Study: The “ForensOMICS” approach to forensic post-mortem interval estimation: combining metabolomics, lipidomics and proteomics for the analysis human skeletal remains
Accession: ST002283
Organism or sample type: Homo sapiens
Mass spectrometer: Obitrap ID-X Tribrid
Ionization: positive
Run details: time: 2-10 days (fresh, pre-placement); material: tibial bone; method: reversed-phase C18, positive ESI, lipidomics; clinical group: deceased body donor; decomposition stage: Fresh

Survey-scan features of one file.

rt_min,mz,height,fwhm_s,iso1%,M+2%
11.93,844.0876,5.5e5,4,-,-
11.93,822.5766,5.4e5,3,-,-
11.94,938.7822,1.1e6,9,-,-
11.94,814.1469,5.8e5,3,-,-
11.98,868.6874,6.1e5,6,-,-
11.98,888.8011,1.5e6,7,76,-
11.98,792.5654,1.0e6,5,-,-
11.98,902.1264,8.1e5,7,-,-
11.98,917.8286,7.4e5,8,-,-
11.98,547.4737,7.0e5,6,-,-
11.99,575.5051,8.9e5,7,-,-
12.00,847.6635,1.6e6,5,-,-
12.00,867.6856,8.5e5,5,-,-
12.01,839.8595,6.2e5,6,-,-
12.01,380.3390,1.1e6,4,-,-
12.03,865.5061,6.4e5,4,-,-
12.04,749.0401,5.5e5,6,-,-
12.05,872.4454,5.8e5,4,-,-
12.05,873.0736,5.7e5,6,-,-
12.07,513.3886,6.9e5,2,-,-
12.07,943.8449,6.6e5,7,46,-
12.07,855.7469,6.6e5,3,-,-
12.07,601.5211,5.7e5,8,-,-
12.07,881.7606,5.7e5,6,-,-
12.07,929.8304,2.2e6,7,-,-
12.07,865.5548,1.2e6,6,-,-
12.07,891.2454,8.4e5,5,-,-
12.07,866.5464,8.1e5,6,-,-
12.07,913.8008,5.8e5,6,-,-
12.07,969.8620,5.4e5,5,-,-
12.08,940.8327,1.4e6,7,63,-
12.08,858.1024,1.2e6,10,-,-
12.08,855.7417,7.2e5,4,-,-
12.08,1125.8305,7.1e5,7,-,-
12.08,1168.8537,6.4e5,8,-,-
12.08,668.4839,6.3e5,27,-,-
12.08,1081.8039,6.1e5,11,-,-
12.10,527.4041,1.3e6,20,-,-
12.10,835.5876,1.3e6,7,-,-
12.10,533.7198,5.4e5,2,-,-
12.11,893.7010,7.8e5,10,73,-
12.11,948.8034,1.7e6,5,81,-
12.11,896.7716,1.3e6,5,-,-
12.11,933.8327,8.1e5,5,-,-
12.11,1124.8271,6.8e5,14,-,-
12.12,816.6424,5.8e5,8,-,-
12.12,919.7159,5.3e5,8,-,-
12.14,932.8296,1.1e6,7,-,-
12.15,958.8455,1.0e6,14,80,-
12.15,563.4053,6.0e5,2,-,-
12.18,782.7258,2.0e6,5,46,16
12.18,557.4149,1.1e6,22,-,-
12.18,813.6961,9.6e5,5,66,-
12.19,932.7910,7.1e5,3,-,-
12.19,934.8067,6.8e5,4,45,47
12.19,906.7735,6.1e5,5,80,-
12.19,839.7120,2.0e6,8,72,20
12.23,549.9194,8.8e5,13,-,-
12.23,527.9063,5.7e5,20,-,-
12.24,865.7276,3.7e6,6,59,24
12.24,978.8503,1.8e6,8,-,-
12.24,891.7431,1.5e6,7,64,-
12.24,726.5265,1.3e6,8,-,-
12.24,646.4714,6.0e5,17,-,-
12.24,901.6278,5.8e5,5,-,-
12.24,942.8134,5.8e5,5,-,-
12.27,979.8542,1.2e6,7,39,14
12.29,912.8034,2.1e6,8,66,-
12.29,929.7590,1.7e6,7,57,-
12.29,940.8344,9.7e5,6,71,-
12.29,708.5139,5.8e5,10,-,-
12.32,903.7430,2.3e6,4,65,-
12.32,578.0803,5.3e5,11,-,-
12.38,891.8198,9.7e5,5,-,-
12.39,756.5378,7.3e5,7,-,-
12.40,682.4995,1.7e6,4,-,-
12.40,992.7491,1.1e6,12,-,-
12.40,836.5887,9.4e5,5,-,-
12.40,821.7435,8.1e5,3,-,-
12.40,432.2822,6.2e5,6,-,-
12.40,820.6023,5.8e5,4,-,-
12.40,438.3445,5.7e5,3,-,-
12.41,827.7120,2.3e6,5,59,-
12.41,549.4896,2.0e6,4,47,-
12.41,857.6005,1.1e6,9,-,-
12.41,603.5362,1.0e6,4,-,-
12.41,869.7008,7.9e5,5,-,-
12.41,902.1302,7.1e5,13,-,-
12.41,866.1010,5.7e5,4,-,-
12.42,523.4742,5.7e5,4,-,-
12.43,575.5052,2.5e6,6,-,-
12.43,799.5599,1.3e6,8,-,-
12.43,814.5787,9.2e5,6,-,-
12.43,1124.8251,8.6e5,11,-,-
12.43,842.8300,7.7e5,6,-,-
12.43,964.7154,5.9e5,7,-,-
12.44,577.5204,1.2e6,7,40,-
12.44,579.9291,9.0e5,3,-,-
12.44,601.4728,7.8e5,9,-,-
12.44,858.6020,7.7e5,5,-,-
12.44,594.4466,6.3e5,9,-,-
12.44,843.5884,5.8e5,3,-,-
12.44,689.5252,5.7e5,12,-,-
12.44,778.5502,5.7e5,6,-,-
12.44,880.1168,8.8e5,14,-,-
12.44,841.8345,7.2e5,7,-,-
12.47,601.5210,1.3e6,8,53,-
12.47,875.9204,1.1e6,5,-,-
12.47,901.8908,1.0e6,6,-,-
12.48,576.5085,8.7e5,10,-,-
12.49,905.8276,2.1e6,14,-,-
12.49,880.7458,3.6e6,15,39,-
12.49,875.8717,2.0e6,9,-,-
12.49,951.8171,7.6e5,12,-,-
12.49,776.5752,5.9e5,23,-,-
12.50,846.7560,8.5e5,5,-,-
12.52,882.1217,1.3e6,2,-,-
12.52,867.5437,1.3e6,2,-,-
12.52,893.2332,8.9e5,5,-,-
12.52,908.4705,8.8e5,4,-,-
12.52,957.8654,6.4e5,12,-,-
12.52,941.8331,5.3e5,6,-,-
12.53,836.5895,7.3e5,8,-,-
12.53,1168.8515,7.0e5,14,-,-
12.53,895.7162,6.1e5,16,-,-
12.53,843.5874,6.0e5,6,-,-
12.57,921.7336,5.5e5,6,66,-
12.62,873.7752,7.7e5,2,-,-
12.62,931.7748,7.7e5,9,-,-
12.65,866.8070,2.5e6,6,17,-
12.65,571.4303,2.0e6,19,-,-
12.65,980.8656,1.5e6,10,78,25
12.65,811.7601,1.3e6,10,-,-
12.65,505.3917,8.9e5,21,-,-
12.65,858.6046,7.3e5,5,-,-
12.65,716.5175,6.6e5,5,-,-
12.65,466.4123,5.8e5,3,-,-
12.66,841.7272,1.5e6,6,75,20
12.67,810.7566,2.3e6,10,-,-
12.67,780.7461,8.6e5,5,43,-
12.67,883.7166,6.2e5,6,52,-
12.67,860.6687,6.1e5,7,-,-
12.67,861.7755,5.5e5,6,-,-
12.67,894.7619,1.5e6,10,-,-
12.67,869.7494,7.9e5,7,70,-
12.69,820.7409,2.9e6,2,-,-
12.69,822.7557,2.7e6,2,-,-
12.69,898.7871,2.4e6,2,71,-
12.69,860.7719,8.4e5,5,-,-
12.69,886.7870,5.3e5,5,-,-
12.70,893.7584,2.6e6,10,-,-
12.70,942.8498,2.4e6,9,66,-
12.70,527.4041,1.2e6,19,-,-
12.70,806.7616,8.9e5,9,53,-
12.70,932.7827,8.6e5,10,-,-
12.70,832.7774,8.0e5,6,60,-
12.70,895.7649,6.4e5,9,80,-
12.70,646.4711,5.8e5,18,-,-
12.74,872.7719,1.3e6,4,68,-
12.74,846.7562,1.3e6,4,57,-
12.75,820.7407,7.8e5,4,-,-
12.75,898.7872,6.1e5,4,-,-
12.76,527.9063,7.7e5,10,-,-
12.76,557.9164,7.0e5,12,-,-
12.76,513.3888,6.2e5,15,-,-
12.76,563.0702,5.6e5,13,-,-
12.76,419.3176,5.6e5,24,42,-
12.76,422.3859,5.4e5,16,-,-
12.77,708.5137,6.1e5,9,46,-
12.79,955.8534,2.3e6,4,-,-
12.80,931.7739,8.8e5,4,-,-
12.83,822.7546,3.6e6,2,43,-
12.83,638.4731,9.9e5,12,-,-
12.83,624.4578,5.4e5,18,-,-
12.84,933.8607,1.8e6,14,-,-
12.84,910.5111,9.3e5,3,-,-
12.84,884.1640,8.7e5,3,-,-
12.84,897.7339,7.2e5,12,-,-
12.88,452.3597,1.0e6,5,-,-
12.88,580.4307,5.4e5,3,-,-
12.89,394.3542,1.7e6,4,-,-
12.89,857.6019,1.5e6,5,76,-
12.89,571.4625,1.2e6,4,-,-
12.89,884.2003,1.0e6,6,-,-
12.89,901.6265,8.6e5,6,-,-
12.89,756.5352,7.6e5,4,-,-
12.89,878.6471,7.1e5,7,-,-
12.89,816.6420,7.0e5,13,-,-
12.89,877.1091,6.6e5,8,-,-
12.89,844.0863,6.1e5,4,-,-
12.89,388.2561,6.0e5,4,-,-
12.89,570.4225,5.4e5,4,-,-
12.89,577.5210,3.3e6,4,-,-
12.89,902.7124,2.8e6,8,57,-
12.89,883.7644,1.2e6,11,-,-
12.90,603.5367,3.6e6,6,40,-
12.90,855.7432,1.6e6,9,-,-
12.90,778.0481,1.0e6,7,-,-
12.90,903.9070,9.8e5,10,-,-
12.90,826.7794,8.9e5,5,-,-
12.90,821.5723,8.0e5,8,92,-
12.90,1080.8019,7.9e5,5,-,-
12.90,903.1377,5.5e5,8,-,-
12.90,876.4687,5.2e5,7,-,-
12.91,836.5915,8.6e5,7,-,-
12.91,880.1157,8.5e5,8,-,-
12.91,1168.8552,7.1e5,9,-,-
12.91,947.8738,7.0e5,10,-,-
12.92,919.8522,1.4e6,7,-,-
12.92,578.5243,1.2e6,6,-,-
12.92,934.8676,5.8e5,7,-,-
12.93,882.7615,3.5e6,13,-,-
12.93,877.8876,1.8e6,6,-,-
12.93,856.7465,1.1e6,6,-,-
12.93,958.8778,8.8e5,12,-,-
12.93,551.5052,7.2e5,4,-,-
12.94,869.5375,1.3e6,3,-,-
12.99,848.7708,3.6e6,3,54,-
12.99,846.7560,2.7e6,3,43,-
12.99,872.7718,2.4e6,2,86,-
12.99,820.7408,1.7e6,3,52,-
12.99,898.7870,1.4e6,2,72,-
12.99,909.7816,1.2e6,15,-,-
13.00,900.8026,2.7e6,3,80,-
13.00,957.8692,1.2e6,12,-,-
13.00,822.7561,8.6e5,3,51,-
13.01,923.7465,7.1e5,13,50,-
13.03,956.8641,1.7e6,13,-,-
13.04,906.7762,8.8e5,4,-,-
13.04,932.7937,8.2e5,4,92,109
13.05,858.7930,1.7e6,5,51,-
13.05,838.7877,1.6e6,6,57,14
13.05,832.7774,9.8e5,6,52,-
13.05,867.8155,9.0e5,11,18,-
13.05,884.8087,5.8e5,8,77,-
13.09,900.8028,3.1e6,4,-,-
13.09,872.7719,2.4e6,4,53,-
13.09,846.7564,2.0e6,4,54,-
13.09,898.7866,1.2e6,4,61,-
13.09,820.7408,1.1e6,4,61,-
13.09,708.5137,5.8e5,20,-,-
13.10,944.8658,3.1e6,10,-,-
13.10,888.8033,1.1e6,5,71,-
13.12,862.7875,1.4e6,6,57,-
13.12,822.7555,1.0e6,4,-,-
13.13,895.7744,2.4e6,10,66,-
13.13,954.8507,2.1e6,6,71,-
13.13,945.8693,2.1e6,10,-,-
13.13,921.7898,7.1e5,9,75,24
13.13,982.8808,6.4e5,6,-,-
13.15,869.7589,1.2e6,10,57,23
13.16,897.7800,5.3e5,11,-,-
13.17,808.7774,1.8e6,5,48,25
13.17,836.8051,1.0e6,7,48,-
13.17,886.8239,8.8e5,7,61,-
13.20,872.7721,3.6e6,2,71,-
13.20,846.7565,3.4e6,2,56,-
13.20,834.7931,2.1e6,8,56,-
13.20,860.8085,2.1e6,6,59,-
13.20,820.7409,1.9e6,2,64,-
13.20,898.7874,1.7e6,2,60,-
13.20,822.7553,1.5e6,2,55,-
13.20,888.8389,8.5e5,8,61,-
13.20,794.7258,6.9e5,3,-,-
13.20,926.8177,6.3e5,2,-,-
13.27,934.8050,3.4e6,2,-,-
13.27,872.7711,2.3e6,2,51,-
13.27,846.7550,2.0e6,2,69,-
13.27,849.7739,1.9e6,2,-,-
13.27,820.7399,1.5e6,2,50,-
13.27,880.7575,1.4e6,2,-,-
13.27,879.7460,1.3e6,3,-,-
13.27,881.7608,1.3e6,2,52,-
13.27,898.7855,9.0e5,4,-,-
13.27,766.6561,7.9e5,2,24,-
13.27,961.8262,6.8e5,2,-,-
13.27,792.6723,6.4e5,2,40,-
13.27,937.7523,6.2e5,2,-,-
13.27,853.7297,6.0e5,3,-,-
13.31,898.7876,3.6e6,2,58,-
13.31,822.7552,3.2e6,2,-,-
13.31,935.8057,2.1e6,6,70,-
13.31,926.8182,7.6e5,5,-,-
13.31,824.7676,5.4e5,2,-,-
13.36,956.8653,2.5e6,6,63,-
13.36,946.8806,2.2e6,8,-,-
13.36,850.7837,2.1e6,2,-,-
13.36,925.7641,1.0e6,8,60,-
13.36,912.5521,8.3e5,6,-,-
13.36,897.2146,8.0e5,6,-,-
13.36,961.8952,7.6e5,9,29,-
13.37,605.5526,8.9e5,5,49,-
13.38,883.7745,3.5e6,7,64,20
13.41,947.8847,1.7e6,8,-,-
13.41,905.7012,5.8e5,9,33,-
13.47,907.7785,2.6e6,2,-,-
13.47,934.8069,2.0e6,2,-,-
13.47,924.7968,1.7e6,2,-,-
13.47,916.7974,1.7e6,2,-,-
13.47,879.7441,1.6e6,2,-,-
13.47,948.7873,1.2e6,2,-,-
13.47,891.7839,1.2e6,2,-,-
13.47,764.6416,5.6e5,2,-,-
13.47,960.8250,5.4e5,3,-,-
13.50,860.8085,2.1e6,6,54,-
13.50,834.7932,9.3e5,5,56,-
13.50,708.5139,8.1e5,15,-,-
13.51,843.5858,3.7e6,2,105,-
13.51,540.4127,3.6e6,2,31,-
13.51,901.6278,3.6e6,2,88,-
13.51,792.6734,3.6e6,2,56,-
13.51,808.6686,3.6e6,2,-,-
13.51,672.5276,3.6e6,2,37,-
13.51,672.4917,3.5e6,2,35,-
13.51,496.3867,3.5e6,2,49,-
13.51,834.7555,3.5e6,4,-,-
13.51,766.6567,3.4e6,2,39,-
13.51,772.6158,3.1e6,2,51,-
13.51,923.6381,3.1e6,2,82,-
13.51,452.3602,3.0e6,2,9,-
13.51,584.4384,3.0e6,2,-,-
13.51,1052.7694,2.9e6,2,80,-
13.51,557.4151,2.9e6,2,42,-
13.51,964.7172,2.9e6,2,52,-
13.51,527.4036,2.9e6,2,46,-
13.51,920.6903,2.8e6,2,27,-
13.51,904.6943,2.8e6,2,-,-
13.51,1140.8224,2.8e6,3,67,-
13.51,832.6372,2.7e6,2,-,-
13.51,853.7299,2.7e6,3,69,-
13.51,800.0609,2.7e6,2,48,-
13.51,776.5753,2.7e6,2,31,-
13.51,905.6985,2.6e6,2,-,-
13.51,960.8244,2.6e6,2,34,-
13.51,877.7272,2.6e6,2,-,-
13.51,878.6423,2.6e6,2,-,-
13.51,946.1570,2.6e6,2,-,-
13.51,1184.8475,2.5e6,2,62,-
13.51,363.3117,2.5e6,2,-,-
13.51,865.5980,2.4e6,2,72,-
13.51,864.6278,2.4e6,2,-,-
13.51,1096.7939,2.3e6,2,82,-
13.51,855.7442,2.3e6,2,-,-
13.51,728.5912,2.3e6,2,-,-
13.51,852.7285,2.3e6,4,-,-
13.51,922.6695,2.2e6,3,-,-
13.51,793.7142,2.2e6,4,-,-
13.51,716.5543,2.1e6,2,43,-
13.51,788.6112,2.0e6,2,-,-
13.51,380.3387,2.0e6,2,-,-
13.51,887.6099,1.9e6,2,74,-
13.51,532.3868,1.9e6,2,-,-
13.51,638.9754,1.9e6,2,-,-
13.51,408.3702,1.9e6,2,10,-
13.51,585.4424,1.8e6,2,-,-
13.51,836.7699,1.8e6,4,-,-
13.51,664.4626,1.8e6,2,-,-
13.51,764.6414,1.7e6,3,-,-
13.51,890.8177,1.7e6,3,-,-
13.51,760.5804,1.7e6,2,-,-
13.51,968.1706,1.7e6,3,-,-
13.51,432.2821,1.7e6,2,-,-
13.51,716.5172,1.7e6,2,-,-
13.51,388.2559,1.7e6,2,-,-
13.51,620.4386,1.6e6,2,-,-
13.51,851.7139,1.6e6,3,-,-
13.51,421.3547,1.6e6,2,-,-
13.51,804.6063,1.5e6,3,-,-
13.51,805.5745,1.5e6,3,-,-
13.51,603.5363,1.5e6,3,-,-
13.51,700.5591,1.5e6,2,-,-
13.51,804.5683,1.5e6,2,-,-
13.51,909.6232,1.5e6,4,-,-
13.51,640.5377,1.4e6,2,-,-
13.51,548.3950,1.4e6,2,-,-
13.51,552.4863,1.3e6,3,-,-
13.51,554.4269,1.3e6,2,-,-
13.51,576.4123,1.2e6,2,-,-
13.51,643.4072,1.2e6,4,-,-
13.51,760.5427,1.2e6,2,-,-
13.51,508.4584,1.2e6,3,-,-
13.51,865.7665,1.1e6,2,150,-
13.51,825.6992,1.1e6,3,-,-
13.51,391.3437,1.1e6,2,-,-
13.51,408.3335,1.1e6,2,-,-
13.51,488.3605,1.1e6,2,-,-
13.51,945.6549,1.1e6,2,92,-
13.51,407.3380,1.1e6,3,-,-
13.51,744.5844,1.1e6,2,-,-
13.51,636.4474,1.1e6,2,-,-
13.51,642.4792,1.0e6,3,-,-
13.51,684.5650,1.0e6,2,-,-
13.51,596.5110,1.0e6,3,-,-
13.51,500.3819,1.0e6,3,-,-
13.51,656.7903,9.5e5,4,-,-
13.51,651.1240,9.2e5,2,-,-
13.51,520.3356,9.1e5,2,-,-
13.51,536.4054,9.0e5,3,-,-
13.51,578.4168,8.8e5,2,-,-
13.51,510.4022,8.7e5,2,-,-
